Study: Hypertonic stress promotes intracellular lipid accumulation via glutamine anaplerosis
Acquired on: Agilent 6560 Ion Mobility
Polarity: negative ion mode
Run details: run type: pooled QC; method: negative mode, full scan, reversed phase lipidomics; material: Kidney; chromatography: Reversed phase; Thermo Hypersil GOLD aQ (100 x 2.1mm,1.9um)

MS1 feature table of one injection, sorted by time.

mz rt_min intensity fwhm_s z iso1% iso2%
877.6843 16.14 1.1e4 16 - - -
591.5716 16.14 9.8e3 9 - - -
635.6287 16.14 8.4e3 16 - - -
896.6403 16.16 9.4e3 4 - - -
1644.3394 16.16 8.7e3 4 - - -
313.2375 16.16 7.8e3 9 - - -
691.6609 16.16 7.7e3 6 - - -
863.6523 16.18 1.1e4 10 - - -
931.8669 16.18 8.0e3 22 - - -
847.8029 16.19 1.9e4 19 1 52 -
111.0448 16.19 8.4e3 12 - - -
591.6051 16.21 1.3e4 27 - - -
873.8235 16.23 9.7e3 16 - - -
218.9983 16.23 8.4e3 10 - - -
708.6519 16.24 2.3e4 8 1 49 -
701.0363 16.24 1.1e4 9 - - -
349.0018 16.28 1.3e4 12 - - -
773.7720 16.28 1.2e4 23 - - -
680.6551 16.31 1.9e4 5 - - -
887.8400 16.31 1.6e4 32 - - -
264.9943 16.31 1.2e4 10 - - -
260.9990 16.31 1.1e4 16 - - -
285.2065 16.31 9.0e3 20 - - -
1014.7866 16.33 1.4e4 11 1 74 -
369.0334 16.33 9.2e3 9 - - -
229.0072 16.34 8.9e3 15 - - -
803.7806 16.36 1.7e4 12 1 56 -
962.7570 16.36 1.1e4 5 - - -
271.0045 16.36 9.8e3 18 - - -
1141.0735 16.36 7.7e3 7 - - -
369.0025 16.38 1.4e4 9 - - -
337.0068 16.38 1.1e4 25 - - -
861.8231 16.38 1.0e4 11 - - -
1177.0724 16.38 8.1e3 8 - - -
1016.8015 16.39 9.4e3 4 - - -
259.1180 16.39 8.4e3 27 - - -
641.0356 16.43 1.3e4 25 - - -
327.0058 16.43 1.2e4 13 - - -
162.9825 16.44 1.1e4 75 - - -
439.0134 16.46 1.4e4 450 - - -
273.0091 16.46 1.3e4 35 - - -
215.0921 16.46 8.7e3 28 - - -
245.0014 16.48 1.4e4 21 - - -
315.0061 16.48 1.3e4 63 - - -
812.6525 16.48 1.2e4 6 - - -
337.0270 16.48 1.1e4 15 - - -
311.0041 16.48 1.1e4 110 - - -
144.9916 16.49 1.9e4 454 - - -
591.0293 16.49 1.5e4 444 - - -
345.0011 16.49 1.2e4 6 - - -
945.8811 16.49 7.7e3 12 - - -
453.0147 16.51 1.5e4 446 - - -
266.9990 16.51 1.2e4 48 - - -
991.7916 16.51 8.6e3 4 - - -
1069.0679 16.51 8.6e3 9 - - -
1171.0725 16.51 7.6e3 7 - - -
875.8410 16.53 2.0e4 17 1 67 -
244.9855 16.53 1.8e4 21 - - -
304.9972 16.53 1.4e4 16 - - -
1006.7815 16.53 1.4e4 30 1 60 -
1167.0747 16.53 7.9e3 6 - - -
337.0073 16.54 1.4e4 6 - - -
1032.7976 16.54 1.3e4 7 - - -
1037.7866 16.54 8.5e3 6 - - -
964.7722 16.56 2.1e4 12 1 67 -
871.8464 16.56 1.0e4 7 - - -
207.0051 16.56 8.1e3 15 - - -
209.0030 16.58 1.2e4 170 - - -
1144.9264 16.58 1.2e4 149 - - -
259.1180 16.58 8.3e3 9 - - -
1135.0663 16.58 8.2e3 23 - - -
559.0260 16.59 1.6e4 449 - - -
443.0153 16.59 1.4e4 213 - - -
581.0204 16.59 1.4e4 42 - - -
1094.9295 16.59 1.2e4 155 - - -
1065.8092 16.59 1.2e4 6 - - -
222.9987 16.59 1.1e4 36 - - -
233.0035 16.59 1.0e4 59 - - -
873.8519 16.59 1.0e4 6 - - -
353.0077 16.61 1.4e4 89 - - -
267.0045 16.61 1.3e4 16 - - -
814.6674 16.61 9.5e3 4 - - -
271.1905 16.61 9.4e3 31 - - -
1143.0758 16.61 8.6e3 373 - - -
411.0128 16.63 1.4e4 84 - - -
241.0061 16.63 1.4e4 46 - - -
553.0248 16.63 1.3e4 442 - - -
303.0039 16.63 1.3e4 93 - - -
966.7853 16.63 1.1e4 9 - - -
927.0578 16.63 1.1e4 444 - - -
1004.7676 16.63 1.1e4 4 - - -
1013.7772 16.63 1.0e4 5 - - -
1394.9126 16.63 8.6e3 12 - - -
1189.0755 16.63 8.2e3 24 - - -
1153.0739 16.63 7.9e3 34 - - -
369.0023 16.64 1.7e4 6 - - -
1244.9187 16.64 1.5e4 122 - - -
607.0314 16.64 1.4e4 450 - - -
337.0278 16.64 1.3e4 8 - - -
1149.0738 16.64 8.3e3 373 - - -
851.0511 16.66 1.3e4 499 - - -
787.7884 16.66 9.2e3 5 - - -
198.9998 16.66 9.0e3 47 - - -
940.7688 16.68 2.1e4 12 1 68 -
383.0113 16.68 1.9e4 448 - - -
1044.9339 16.68 1.3e4 152 - - -
1137.0699 16.68 8.0e3 16 - - -
569.0257 16.69 1.6e4 445 - - -
297.0014 16.71 1.4e4 111 - - -
1061.0652 16.71 9.3e3 393 - - -
1016.8035 16.71 8.0e3 4 - - -
1008.7982 16.73 2.2e4 10 1 75 -
645.0290 16.73 1.4e4 98 - - -
264.9909 16.73 1.3e4 27 - - -
272.9966 16.73 1.2e4 13 - - -
219.0034 16.73 1.1e4 6 - - -
266.9877 16.73 1.0e4 6 - - -
265.0089 16.73 9.8e3 27 - - -
351.0066 16.74 2.3e4 442 - - -
985.0610 16.74 1.2e4 442 - - -
1203.0770 16.74 8.2e3 21 - - -
244.9862 16.76 2.0e4 13 - - -
449.0155 16.76 1.6e4 443 - - -
727.0380 16.76 1.5e4 447 - - -
481.0104 16.76 1.5e4 93 - - -
180.9905 16.76 1.4e4 152 - - -
441.0118 16.76 1.4e4 159 - - -
493.0219 16.76 1.4e4 38 - - -
507.0213 16.76 1.4e4 448 - - -
619.6384 16.76 1.3e4 26 - - -
292.9978 16.76 1.2e4 106 - - -
260.9970 16.76 1.1e4 46 - - -
1087.0687 16.76 9.9e3 383 - - -
301.0043 16.77 1.7e4 111 - - -
285.2064 16.77 9.0e3 30 - - -
333.0082 16.79 1.6e4 446 - - -
757.0429 16.79 1.4e4 439 - - -
335.0051 16.79 1.4e4 155 - - -
273.0152 16.79 1.4e4 13 - - -
765.0437 16.79 1.3e4 450 - - -
889.8521 16.79 1.0e4 18 - - -
929.8881 16.79 9.7e3 14 - - -
581.0175 16.81 1.5e4 59 - - -
723.0396 16.81 1.5e4 449 - - -
315.0061 16.81 1.3e4 37 - - -
801.0467 16.81 1.3e4 429 - - -
1294.9153 16.81 1.3e4 146 - - -
271.0025 16.81 1.1e4 7 - - -
519.0226 16.82 1.7e4 447 - - -
283.0028 16.82 1.5e4 114 - - -
294.9982 16.82 1.4e4 28 - - -
336.9988 16.82 1.4e4 5 - - -
603.0304 16.82 1.4e4 448 - - -
251.0021 16.82 1.2e4 59 - - -
875.0531 16.82 1.2e4 450 - - -
1093.0692 16.82 1.0e4 385 - - -
1221.0805 16.82 8.1e3 10 - - -
415.0143 16.84 1.8e4 447 - - -
325.0015 16.84 1.5e4 156 - - -
218.9879 16.84 1.3e4 30 - - -
1344.9089 16.84 1.3e4 40 - - -
1369.9152 16.84 8.9e3 12 - - -
790.5506 16.84 8.4e3 11 - - -
431.0043 16.86 1.7e4 122 - - -
276.9959 16.86 1.7e4 120 - - -
375.0052 16.86 1.5e4 163 - - -
633.6513 16.86 1.3e4 29 - - -
1171.0769 16.86 8.1e3 20 - - -
207.0052 16.86 7.9e3 5 - - -
419.0135 16.87 1.6e4 446 - - -
321.0075 16.87 1.6e4 147 - - -
898.6890 16.87 9.6e3 13 - - -
1189.0759 16.87 8.3e3 16 - - -
1181.0772 16.87 7.9e3 22 - - -
363.0080 16.89 1.7e4 442 - - -
427.0152 16.89 1.4e4 59 - - -
305.0059 16.89 1.4e4 9 - - -
993.0625 16.89 1.1e4 438 - - -
1395.9264 16.89 9.9e3 26 - - -
845.8278 16.89 9.6e3 8 - - -
185.0275 16.89 9.4e3 42 - - -
455.0151 16.91 2.0e4 445 - - -
573.0271 16.91 1.4e4 450 - - -
327.0024 16.91 1.4e4 170 - - -
220.9848 16.91 1.1e4 94 - - -
357.0038 16.92 2.0e4 447 - - -
445.0137 16.92 1.7e4 447 - - -
289.0064 16.92 1.7e4 446 - - -
192.9905 16.92 1.6e4 154 - - -
613.0287 16.92 1.5e4 445 - - -
393.0092 16.92 1.4e4 411 - - -
897.0546 16.92 1.2e4 449 - - -
997.7923 16.92 1.1e4 5 - - -
234.9992 16.92 9.9e3 59 - - -
329.1601 16.92 8.8e3 42 - - -
395.0091 16.94 1.7e4 402 - - -
461.0180 16.94 1.5e4 413 - - -
407.0099 16.94 1.4e4 446 - - -
671.0370 16.94 1.4e4 448 - - -
811.0478 16.94 1.4e4 446 - - -
